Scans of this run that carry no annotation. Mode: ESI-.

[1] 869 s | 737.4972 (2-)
strong (>30%): 281.249 303.233
medium (5-30%): 152.995 255.233 279.233 280.236 282.252 304.237 415.226 417.242 418.245 439.226 737.497 741.587

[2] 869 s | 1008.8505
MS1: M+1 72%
strong (>30%): 724.575 742.587 752.606 770.618 1008.846
medium (5-30%): 590.553 725.580 743.590 753.610 754.616 771.621 772.632 780.637 798.646

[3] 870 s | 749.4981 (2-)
strong (>30%): 281.249 303.233
medium (5-30%): 152.995 279.233 282.252 304.236 305.249 417.241 418.246 439.227 441.241 749.497 751.006 751.506

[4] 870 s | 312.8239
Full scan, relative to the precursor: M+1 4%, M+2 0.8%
strong (>30%): 126.905
medium (5-30%): 271.052
weak (<5%): 227.061 255.233

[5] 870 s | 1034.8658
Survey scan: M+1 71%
strong (>30%): 752.607 770.617 778.623 780.638 796.634 798.648 1034.864
medium (5-30%): 753.610 771.620 779.626 781.640 797.635 799.651 964.776

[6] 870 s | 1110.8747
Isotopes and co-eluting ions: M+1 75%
strong (>30%): 1110.873
medium (5-30%): 701.516 702.517 757.577 785.610 786.613 1040.809
weak (<5%): 419.257 503.351 729.547 730.548 758.580 787.616 1050.889

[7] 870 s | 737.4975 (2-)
strong (>30%): 281.249
medium (5-30%): 152.995 255.233 279.233 282.253 283.248 303.233 304.238 305.249 415.226 417.242 418.245 737.498 741.586

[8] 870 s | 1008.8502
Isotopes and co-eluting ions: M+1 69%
strong (>30%): 724.576 742.586 752.606 770.617 1008.847
medium (5-30%): 725.578 743.592 744.596 753.610 754.620 771.622 772.630 798.648 800.661

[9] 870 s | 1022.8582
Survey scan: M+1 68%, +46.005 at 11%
strong (>30%): 1022.856
weak (<5%): 255.233 281.249 309.280 310.284 311.293 337.311 338.315 708.581 766.622 784.634 812.664 964.823 965.831

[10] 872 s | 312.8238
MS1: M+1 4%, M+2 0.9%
strong (>30%): 126.905
medium (5-30%): 271.052
weak (<5%): 199.031 227.062

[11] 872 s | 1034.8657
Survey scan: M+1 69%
strong (>30%): 752.608 770.617 780.637 798.649 799.650 1034.865
medium (5-30%): 753.609 754.622 771.622 772.631 778.620 781.642 782.650 796.632

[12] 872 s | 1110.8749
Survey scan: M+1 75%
strong (>30%): 1110.873
medium (5-30%): 701.514 702.517 757.578 785.609 786.613 1040.809 1050.890
weak (<5%): 419.259 503.352 729.547 758.582 787.617 1049.888

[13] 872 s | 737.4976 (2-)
strong (>30%): 281.249
medium (5-30%): 152.995 255.234 279.233 282.252 283.246 303.233 304.237 305.249 415.226 417.242 418.245 737.499 739.005

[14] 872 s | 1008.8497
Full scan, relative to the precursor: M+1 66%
strong (>30%): 724.577 742.586 752.606 754.621 770.619 772.630 1008.847
medium (5-30%): 255.233 743.586 753.612 755.628 771.624 773.635 800.664

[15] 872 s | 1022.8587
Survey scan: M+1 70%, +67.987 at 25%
strong (>30%): 1022.857
weak (<5%): 255.234 281.249 309.281 311.294 337.312 338.315 766.622 767.624 784.635 785.635 794.654 812.665 964.819

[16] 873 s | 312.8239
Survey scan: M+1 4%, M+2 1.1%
strong (>30%): 126.905
medium (5-30%): 271.052
weak (<5%): 199.031 227.063 255.232

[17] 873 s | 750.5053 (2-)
strong (>30%): 281.249
medium (5-30%): 152.995 282.252 283.244 303.234 305.249 327.233 417.242 418.245 750.504 1219.762
weak (<5%): 441.241 463.226 1220.761

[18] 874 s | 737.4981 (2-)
strong (>30%): 281.249
medium (5-30%): 152.995 255.233 279.233 282.252 283.247 303.233 305.249 327.233 415.225 417.241 418.246 737.498 739.007

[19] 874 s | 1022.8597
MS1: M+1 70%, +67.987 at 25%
strong (>30%): 1022.857
weak (<5%): 255.234 281.249 309.281 311.296 337.312 338.315 766.622 767.624 780.640 784.634 785.639 794.655 812.665

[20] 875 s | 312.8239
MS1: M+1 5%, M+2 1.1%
strong (>30%): 126.905
medium (5-30%): 271.051
weak (<5%): 199.031 255.234

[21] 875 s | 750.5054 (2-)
strong (>30%): 281.249 417.243
medium (5-30%): 152.995 282.252 283.244 303.233 305.249 327.233 418.245 463.228 750.503
weak (<5%): 441.242 752.013 1219.758

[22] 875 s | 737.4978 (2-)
strong (>30%): 281.249
medium (5-30%): 152.996 255.233 279.233 282.252 283.251 303.234 304.236 417.242 418.245 739.007 739.508 1195.759
weak (<5%): 439.227

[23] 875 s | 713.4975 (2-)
strong (>30%): 281.249
medium (5-30%): 152.995 253.218 255.233 279.233 282.252 389.210 403.263 405.278 417.242 713.497 715.569 716.572 717.579

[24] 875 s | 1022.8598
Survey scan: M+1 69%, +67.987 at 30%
strong (>30%): 1022.856
weak (<5%): 255.233 281.248 309.280 311.297 337.312 766.623 767.629 784.635 785.635 794.654 795.666 812.672 964.825

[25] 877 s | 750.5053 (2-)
strong (>30%): 281.249 417.242
medium (5-30%): 152.995 282.252 283.244 303.233 305.249 327.233 418.245 463.227 750.506 752.013
weak (<5%): 1219.759 1220.759

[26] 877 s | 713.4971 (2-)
strong (>30%): 281.249
medium (5-30%): 152.996 253.218 255.233 279.233 282.252 391.226 403.263 405.278 417.242 713.495 715.569 716.574 717.577

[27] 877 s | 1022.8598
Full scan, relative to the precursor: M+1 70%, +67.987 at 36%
strong (>30%): 1022.856
weak (<5%): 255.233 281.248 309.280 311.296 337.312 766.620 767.625 784.634 785.636 786.643 794.656 812.659 964.826

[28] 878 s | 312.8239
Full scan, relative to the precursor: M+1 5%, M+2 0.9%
strong (>30%): 126.905
medium (5-30%): 271.052

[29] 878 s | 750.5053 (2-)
strong (>30%): 281.249 417.242
medium (5-30%): 152.995 282.252 283.246 283.262 303.234 305.249 327.233 418.245 750.503
weak (<5%): 304.236 752.015 1219.760

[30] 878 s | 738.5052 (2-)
strong (>30%): 281.249
medium (5-30%): 152.995 255.234 282.252 303.234 304.237 417.242 418.246 439.226 738.505
weak (<5%): 283.260 740.011 741.585 1195.755

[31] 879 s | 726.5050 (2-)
strong (>30%): 281.249
medium (5-30%): 152.996 255.233 279.234 280.236 282.252 303.233 415.226 417.242 418.245 665.631 726.502 728.597 1171.760

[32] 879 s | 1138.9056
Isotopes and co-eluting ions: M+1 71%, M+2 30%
strong (>30%): 1138.904
medium (5-30%): 701.514 702.518 785.609
weak (<5%): 417.242 419.258 703.521 729.546 730.550 757.578 786.612 813.641 826.679 1068.841

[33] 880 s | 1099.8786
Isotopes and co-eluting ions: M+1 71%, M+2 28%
strong (>30%): 1038.886 1039.890 1099.876
medium (5-30%): 781.642 782.645 783.651 799.652 800.657 801.659 1037.882 1040.893
weak (<5%): 780.639 798.651 1041.897

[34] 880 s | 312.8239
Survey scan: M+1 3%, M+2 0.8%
strong (>30%): 126.905
medium (5-30%): 271.052
weak (<5%): 255.232

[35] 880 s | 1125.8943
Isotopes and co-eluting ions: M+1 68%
strong (>30%): 1064.903 1065.906 1125.891
medium (5-30%): 780.638 798.650 799.651 807.658 808.661 825.667 826.673 827.676 1036.881 1037.883 1066.912

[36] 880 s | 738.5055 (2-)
strong (>30%): 281.249
medium (5-30%): 152.995 282.252 303.233 304.238 305.248 417.241 418.246 439.225 738.503 741.587
weak (<5%): 255.233 283.260 740.012

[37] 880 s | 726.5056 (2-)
strong (>30%): 281.249
medium (5-30%): 152.996 255.233 279.233 282.252 283.259 415.226 417.241 594.381 665.630 726.506 728.597 1171.761
weak (<5%): 666.639

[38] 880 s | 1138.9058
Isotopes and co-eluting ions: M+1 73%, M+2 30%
strong (>30%): 1138.904
medium (5-30%): 701.515 702.518 785.608
weak (<5%): 283.265 419.257 703.521 729.547 730.550 786.612 813.641 1062.895 1063.896 1068.842

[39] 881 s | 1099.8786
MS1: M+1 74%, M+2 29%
strong (>30%): 1038.886 1039.890 1099.877
medium (5-30%): 781.641 782.645 783.649 798.649 799.653 800.656 801.658 1037.886 1040.892
weak (<5%): 780.640 1039.071

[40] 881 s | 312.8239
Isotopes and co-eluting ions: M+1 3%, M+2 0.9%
strong (>30%): 126.905
medium (5-30%): 271.051
weak (<5%): 199.030 227.062

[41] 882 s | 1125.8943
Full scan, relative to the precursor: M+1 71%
strong (>30%): 1064.903 1065.906 1125.892
medium (5-30%): 780.639 781.642 782.645 798.650 799.652 800.655 808.665 826.672 1036.880 1037.882 1066.910

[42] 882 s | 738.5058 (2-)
strong (>30%): 281.249
medium (5-30%): 152.995 282.252 303.233 305.249 417.242 418.246 738.505 740.012 741.591
weak (<5%): 283.260 439.225 441.241 1195.759

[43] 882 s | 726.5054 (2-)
strong (>30%): 281.249
medium (5-30%): 152.995 255.233 279.233 282.252 415.226 417.242 665.629 666.638 726.505 728.599 729.545 1171.762
weak (<5%): 418.246

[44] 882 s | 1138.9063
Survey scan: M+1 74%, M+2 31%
strong (>30%): 1138.904
medium (5-30%): 701.515 702.518 785.610
weak (<5%): 283.265 419.257 703.522 729.548 730.549 757.581 786.611 1062.897 1063.898 1068.839

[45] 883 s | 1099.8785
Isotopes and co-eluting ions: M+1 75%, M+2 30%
strong (>30%): 1038.887 1039.891 1099.876
medium (5-30%): 781.641 782.646 783.650 799.654 800.657 801.661 1037.883 1040.896
weak (<5%): 780.638 802.664 1041.901

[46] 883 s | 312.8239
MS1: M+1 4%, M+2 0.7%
strong (>30%): 126.905
medium (5-30%): 271.052
weak (<5%): 199.032 255.232

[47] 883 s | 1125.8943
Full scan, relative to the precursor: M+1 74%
strong (>30%): 1064.902 1065.907 1125.892
medium (5-30%): 780.638 781.641 782.645 798.649 799.653 800.657 808.664 826.672 1036.879 1037.884 1066.910

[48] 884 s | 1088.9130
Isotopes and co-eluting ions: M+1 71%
strong (>30%): 806.653 807.659 824.665 825.669 1088.912
medium (5-30%): 281.248 644.601 804.637 808.662 822.651 826.673 1016.807 1017.812 1018.819

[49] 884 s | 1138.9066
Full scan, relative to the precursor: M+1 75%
strong (>30%): 1138.904
medium (5-30%): 701.515 702.519 785.611
weak (<5%): 283.263 417.240 419.258 703.520 729.546 786.614 813.642 1062.898 1063.899 1068.838

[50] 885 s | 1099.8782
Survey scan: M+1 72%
strong (>30%): 782.648 800.659 1038.889 1039.894 1040.899 1099.876
medium (5-30%): 781.643 783.654 784.656 799.652 801.665 802.669 1037.880 1041.902

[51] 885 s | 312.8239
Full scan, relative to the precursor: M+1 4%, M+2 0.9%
strong (>30%): 126.905
medium (5-30%): 271.052
weak (<5%): 199.029 227.061

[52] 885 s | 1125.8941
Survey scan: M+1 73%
strong (>30%): 1064.904 1065.908 1066.913 1125.892
medium (5-30%): 780.638 781.641 782.644 798.650 799.654 800.656 808.663 826.675 1036.879 1037.884

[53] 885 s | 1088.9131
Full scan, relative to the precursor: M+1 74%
strong (>30%): 806.654 807.658 824.664 825.668 1018.823 1088.912
medium (5-30%): 281.248 381.338 644.599 804.637 808.664 822.649 826.675 1016.808

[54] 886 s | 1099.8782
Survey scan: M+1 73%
strong (>30%): 782.651 800.661 1038.891 1039.897 1040.901 1099.876
medium (5-30%): 781.641 783.656 784.658 799.651 801.667 802.670 1041.906
weak (<5%): 255.232

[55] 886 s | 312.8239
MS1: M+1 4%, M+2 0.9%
strong (>30%): 126.905
medium (5-30%): 271.052
weak (<5%): 199.030

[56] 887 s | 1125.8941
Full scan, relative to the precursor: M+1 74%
strong (>30%): 1064.905 1065.911 1066.916 1125.892
medium (5-30%): 780.641 781.641 782.648 783.655 798.648 799.652 800.659 801.665 808.666 1036.880

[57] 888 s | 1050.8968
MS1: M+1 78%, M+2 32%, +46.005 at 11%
strong (>30%): 794.655 812.665 1050.892
medium (5-30%): 255.233 369.339 632.602 795.657 796.659 813.669 814.672
weak (<5%): 113.024 283.265 633.603 798.652

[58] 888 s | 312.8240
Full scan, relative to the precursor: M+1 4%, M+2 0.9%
strong (>30%): 126.905
medium (5-30%): 271.052
weak (<5%): 199.031

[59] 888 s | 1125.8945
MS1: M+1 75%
strong (>30%): 1064.907 1065.913 1066.918 1125.892
medium (5-30%): 781.641 782.652 783.657 799.653 800.662 801.666 808.668 826.677 827.685 1067.921

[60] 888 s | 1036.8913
strong (>30%): 780.638 781.641 782.653 783.656 798.649 799.653 800.663 801.667 1036.880
medium (5-30%): 255.233 355.322 618.586 620.600 802.671
